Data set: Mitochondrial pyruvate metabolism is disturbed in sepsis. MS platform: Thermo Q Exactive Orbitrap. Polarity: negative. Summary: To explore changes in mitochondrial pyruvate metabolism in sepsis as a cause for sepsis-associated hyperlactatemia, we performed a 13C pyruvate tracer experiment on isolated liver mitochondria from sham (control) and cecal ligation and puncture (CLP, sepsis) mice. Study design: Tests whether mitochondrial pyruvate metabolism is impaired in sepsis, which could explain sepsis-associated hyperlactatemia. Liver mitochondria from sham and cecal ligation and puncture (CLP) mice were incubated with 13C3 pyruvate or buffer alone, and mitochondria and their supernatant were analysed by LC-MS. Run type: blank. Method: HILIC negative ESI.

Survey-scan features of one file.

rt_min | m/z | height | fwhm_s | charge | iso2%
24.08 | 308.146 | 2.8e6 | 24 | - | -
24.08 | 527.370 | 1.5e6 | 58 | - | -
24.08 | 480.307 | 1.2e6 | 10 | - | -
24.08 | 581.437 | 1.2e6 | 11 | - | -
24.08 | 226.138 | 1.7e7 | 5 | - | -
24.08 | 586.335 | 3.4e6 | 13 | 1 | -
24.08 | 226.131 | 2.2e6 | 15 | - | -
24.08 | 467.276 | 1.9e6 | 9 | - | -
24.08 | 437.301 | 1.9e6 | 16 | 1 | -
24.08 | 458.312 | 1.2e6 | 10 | - | -
24.09 | 226.134 | 3.9e6 | 15 | - | -
24.09 | 453.277 | 2.5e6 | 9 | - | -
24.09 | 226.234 | 2.4e6 | 16 | - | -
24.10 | 553.313 | 4.9e6 | 13 | 1 | -
24.10 | 262.975 | 1.3e6 | 10 | - | -
24.10 | 550.349 | 1.1e6 | 10 | - | -
24.11 | 475.278 | 1.7e7 | 16 | 1 | -
24.11 | 227.142 | 1.2e7 | 15 | - | -
24.11 | 469.328 | 7.2e6 | 28 | - | -
24.11 | 497.359 | 3.6e6 | 28 | 1 | -
24.11 | 629.285 | 2.3e6 | 19 | - | -
24.11 | 465.297 | 1.9e6 | 22 | - | -
24.11 | 538.386 | 1.5e6 | 15 | - | -
24.11 | 554.381 | 1.3e6 | 33 | - | -
24.11 | 543.365 | 1.3e6 | 54 | - | -
24.11 | 511.302 | 1.2e6 | 27 | - | -
24.12 | 388.196 | 8.7e6 | 16 | 1 | -
24.12 | 324.120 | 2.9e6 | 23 | - | -
24.12 | 226.116 | 1.5e6 | 6 | - | -
24.12 | 302.159 | 1.4e6 | 33 | - | -
24.13 | 128.108 | 1.7e7 | 3 | 1 | -
24.13 | 508.339 | 6.3e6 | 17 | - | -
24.13 | 580.433 | 3.1e6 | 16 | - | -
24.13 | 652.491 | 1.4e6 | 18 | - | -
24.13 | 226.608 | 1.3e6 | 5 | - | -
24.13 | 567.365 | 1.3e6 | 13 | - | -
24.13 | 308.149 | 1.2e6 | 5 | - | -
24.14 | 297.181 | 1.0e7 | 16 | 1 | -
24.14 | 628.283 | 5.3e6 | 23 | - | -
24.14 | 570.340 | 3.6e6 | 13 | - | -
